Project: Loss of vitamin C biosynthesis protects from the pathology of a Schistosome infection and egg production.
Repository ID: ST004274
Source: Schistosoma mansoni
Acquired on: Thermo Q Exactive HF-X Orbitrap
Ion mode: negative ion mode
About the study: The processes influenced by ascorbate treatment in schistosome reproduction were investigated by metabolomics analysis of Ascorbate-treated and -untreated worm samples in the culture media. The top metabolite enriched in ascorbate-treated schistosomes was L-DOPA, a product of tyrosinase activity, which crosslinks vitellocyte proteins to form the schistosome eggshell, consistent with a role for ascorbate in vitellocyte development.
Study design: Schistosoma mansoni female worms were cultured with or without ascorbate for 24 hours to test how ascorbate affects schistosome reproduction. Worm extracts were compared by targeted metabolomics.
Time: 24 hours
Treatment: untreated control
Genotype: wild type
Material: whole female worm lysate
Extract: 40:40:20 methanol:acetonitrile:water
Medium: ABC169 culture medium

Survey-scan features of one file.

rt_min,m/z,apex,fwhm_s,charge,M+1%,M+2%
7.15,156.001,5.6e5,52,-,-,-
7.15,122.024,2.4e5,10,-,-,-
7.15,138.020,1.9e5,16,-,-,-
7.15,232.979,1.8e5,24,-,-,-
7.15,179.060,1.7e5,7,-,-,-
7.17,215.090,1.3e6,10,1,8,-
7.17,116.972,5.6e5,73,-,-,-
7.17,216.969,4.0e5,17,-,-,-
7.17,95.014,2.9e5,14,-,-,-
7.17,154.947,2.4e5,30,-,-,-
7.17,367.235,1.6e5,18,-,-,-
7.17,221.025,1.3e5,40,-,-,-
7.17,158.061,1.2e5,8,-,-,-
7.19,368.109,2.9e6,32,-,-,-
7.19,259.130,2.5e6,9,1,13,-
7.19,137.987,7.7e5,23,-,-,-
7.19,332.146,7.1e5,9,-,-,-
7.19,284.125,2.6e5,7,-,-,-
7.19,224.166,1.7e5,43,-,-,-
7.19,242.010,1.6e5,8,-,-,-
7.19,159.030,1.2e5,14,-,-,-
7.19,367.238,1.2e5,11,-,-,-
7.19,177.040,1.1e5,20,-,-,-
7.21,232.094,6.7e5,9,-,-,-
7.21,164.979,2.9e5,8,-,-,-
7.21,409.986,1.8e5,9,-,-,-
7.21,213.186,1.4e5,40,-,-,-
7.23,85.029,6.8e5,16,-,-,-
7.23,385.975,2.2e5,57,-,-,-
7.23,179.014,1.8e5,18,-,-,-
7.25,165.058,4.7e5,14,-,-,-
7.25,217.089,4.3e5,18,-,-,-
7.25,290.088,3.9e5,9,-,-,-
7.25,131.071,1.3e5,8,-,-,-
7.27,130.051,2.7e6,12,1,7,-
7.27,172.958,7.7e5,39,-,-,-
7.27,187.097,7.1e5,8,-,-,-
7.27,136.991,3.0e5,46,-,-,-
7.27,115.053,1.2e5,8,-,-,-
7.29,323.079,2.3e6,8,1,12,-
7.29,322.083,5.4e5,8,-,-,-
7.29,361.007,3.1e5,12,-,-,-
7.29,76.970,2.2e5,6,-,-,-
7.29,546.172,2.1e5,14,-,-,-
7.29,259.105,1.5e5,6,-,-,-
7.29,159.103,1.1e5,11,-,-,-
7.30,125.024,2.7e5,12,-,-,-
7.30,202.083,2.5e5,16,-,-,-
7.32,101.024,3.1e6,25,-,-,-
7.32,71.014,3.0e6,19,-,-,-
7.32,78.959,7.3e5,7,-,-,-
7.32,369.110,5.3e5,29,-,-,-
7.32,299.063,3.4e5,6,-,-,-
7.32,130.062,2.6e5,25,-,-,-
7.32,218.040,2.5e5,16,-,-,-
7.34,191.067,1.5e6,8,-,-,-
7.34,215.090,8.9e5,8,-,-,-
7.34,217.024,5.9e5,28,-,-,-
7.34,171.006,5.6e5,12,-,-,-
7.34,216.971,5.0e5,24,-,-,-
7.34,225.405,4.7e5,16,-,-,-
7.34,197.022,2.5e5,18,-,-,-
7.34,311.169,2.3e5,27,-,-,-
7.34,243.077,2.0e5,11,-,-,-
7.34,251.918,1.8e5,9,-,-,-
7.36,345.143,2.9e6,10,1,12,-
7.36,88.043,1.1e6,14,-,-,-
7.36,573.115,6.5e5,10,1,27,-
7.36,168.043,6.3e5,11,-,-,-
7.36,164.072,5.9e5,19,-,-,-
7.36,72.993,5.7e5,16,-,-,-
7.36,88.046,5.1e5,16,-,-,-
7.36,221.067,4.9e5,14,-,-,-
7.36,287.052,4.6e5,11,-,-,-
7.36,111.020,4.4e5,10,-,-,-
7.36,306.100,4.3e5,12,-,-,-
7.36,152.996,4.0e5,10,-,-,-
7.36,256.096,3.4e5,8,-,-,-
7.36,806.277,3.1e5,7,-,-,-
7.36,118.074,2.6e5,10,-,-,-
7.36,179.012,2.2e5,14,-,-,-
7.36,308.099,2.0e5,11,-,-,-
7.36,205.052,2.0e5,24,-,-,-
7.36,327.181,1.7e5,34,-,-,-
7.36,94.030,1.6e5,26,-,-,-
7.36,77.877,1.5e5,9,-,-,-
7.38,161.045,2.2e6,29,1,9,-
7.38,298.114,1.7e6,8,1,11,-
7.38,375.154,1.0e6,7,-,-,-
7.38,170.043,8.6e5,18,-,-,-
7.38,549.175,5.7e5,8,-,-,-
7.38,350.031,4.5e5,8,-,-,-
7.38,118.027,4.5e5,10,-,-,-
7.38,318.096,3.5e5,10,-,-,-
7.38,102.028,2.7e5,7,-,-,-
7.38,94.990,2.7e5,12,-,-,-
7.38,607.133,2.5e5,14,-,-,-
7.38,255.239,2.4e5,25,-,-,-
7.38,295.007,2.2e5,19,-,-,-
7.38,300.492,2.1e5,32,-,-,-
7.38,97.029,1.5e5,6,-,-,-
7.38,72.504,1.0e5,14,-,-,-
7.40,167.021,2.2e6,9,-,-,-
7.40,143.035,1.7e6,31,1,10,-
7.40,78.959,8.0e5,5,-,-,-
7.40,131.035,6.6e5,35,-,-,-
7.40,72.009,5.5e5,11,-,-,-
7.40,236.078,4.9e5,8,-,-,-
7.40,184.028,4.3e5,18,-,-,-
7.40,112.016,3.4e5,11,-,-,-
7.40,253.915,3.3e5,11,-,-,-
7.40,122.025,3.0e5,18,-,-,-
7.40,157.050,2.6e5,22,-,-,-
7.40,242.151,2.5e5,15,-,-,-
7.40,145.999,2.4e5,14,-,-,-
7.40,402.164,2.4e5,7,-,-,-
7.40,207.051,2.3e5,11,-,-,-
7.40,609.131,1.8e5,7,-,-,-
7.40,366.005,1.7e5,19,-,-,-
7.42,245.043,1.4e6,10,-,-,-
7.42,85.029,1.1e6,12,-,-,-
7.42,165.040,6.3e5,11,-,-,-
7.42,161.057,5.5e5,9,-,-,-
7.42,215.041,4.9e5,32,-,-,-
7.42,382.135,4.1e5,10,-,-,-
7.42,281.249,3.6e5,11,-,-,-
7.42,352.028,3.5e5,9,-,-,-
7.42,241.217,3.4e5,42,-,-,-
7.42,200.054,3.2e5,11,-,-,-
7.42,125.024,2.9e5,20,-,-,-
7.42,86.025,2.9e5,32,-,-,-
7.42,159.030,2.7e5,10,-,-,-
7.42,199.070,2.5e5,9,-,-,-
7.42,112.051,2.0e5,39,-,-,-
7.42,177.040,1.3e5,18,-,-,-
7.42,77.820,1.2e5,16,-,-,-
7.44,71.014,3.1e6,8,-,-,-
7.44,215.092,1.5e6,10,-,-,-
7.44,215.027,1.2e6,16,-,-,-
7.44,293.010,7.1e5,16,-,-,-
7.44,149.045,5.3e5,17,-,-,-
7.44,95.014,5.0e5,16,-,-,-
7.44,217.090,4.8e5,10,-,-,-
7.44,186.017,3.1e5,18,-,-,-
7.44,85.004,2.9e5,22,-,-,-
7.44,77.832,1.7e5,34,-,-,-
7.44,77.888,1.5e5,14,-,-,-
7.46,225.403,4.0e5,15,-,-,-
7.46,180.067,2.6e5,11,-,-,-
7.46,141.019,2.3e5,24,-,-,-
7.46,555.154,2.3e5,11,-,-,-
7.46,158.046,1.6e5,9,-,-,-
7.47,215.028,7.1e5,6,-,-,-
7.47,165.015,5.4e5,17,-,-,-
7.47,300.120,2.3e5,9,-,-,-
7.47,184.061,2.0e5,14,-,-,-
7.47,194.049,1.9e5,8,-,-,-
7.49,165.015,8.5e5,8,-,-,-
7.49,228.064,7.6e5,14,-,-,-
7.49,217.026,5.0e5,8,-,-,-
7.49,196.065,2.9e5,49,-,-,-
7.49,119.032,1.6e5,16,-,-,-
7.51,124.007,2.8e6,9,-,-,-
7.51,361.007,3.7e5,8,-,-,-
7.51,165.030,2.5e5,10,-,-,-
7.51,753.233,2.5e5,17,-,-,-
7.51,114.033,1.8e5,47,-,-,-
7.53,98.967,1.4e6,7,-,-,-
7.53,325.125,9.8e5,14,-,-,-
7.53,155.004,5.6e5,51,-,-,-
7.53,218.078,3.7e5,12,-,-,-
7.53,140.072,3.3e5,31,-,-,-
7.53,79.957,2.7e5,18,-,-,-
7.53,136.863,2.0e5,5,-,-,-
7.53,114.936,1.8e5,8,-,-,-
7.55,164.979,1.3e6,8,-,-,-
7.55,77.040,4.6e5,6,-,-,-
7.55,121.004,3.8e5,15,-,-,-
7.55,435.173,3.1e5,10,-,-,-
7.55,260.979,3.1e5,9,-,-,-
7.55,96.922,3.0e5,9,-,-,-
7.57,92.928,2.2e6,19,-,-,-
7.57,165.023,1.1e6,23,-,-,-
7.57,108.902,1.1e6,15,-,-,-
7.57,134.866,5.2e5,11,-,-,-
7.57,399.144,4.3e5,9,-,-,-
7.57,169.834,3.3e5,7,-,-,-
7.57,228.051,2.9e5,15,-,-,-
7.57,232.102,2.6e5,17,-,-,-
7.57,176.056,2.6e5,10,-,-,-
7.57,176.826,2.1e5,11,-,-,-
7.57,157.062,2.1e5,37,-,-,-
7.57,329.922,1.9e5,7,-,-,-
7.57,181.966,1.4e5,6,-,-,-
7.59,94.925,1.7e6,16,-,-,-
7.59,258.921,7.2e5,9,-,-,-
7.59,313.113,6.0e5,10,-,-,-
7.59,330.919,5.3e5,11,1,28,40
7.59,576.030,5.2e5,12,-,-,-
7.59,359.157,3.9e5,9,-,-,-
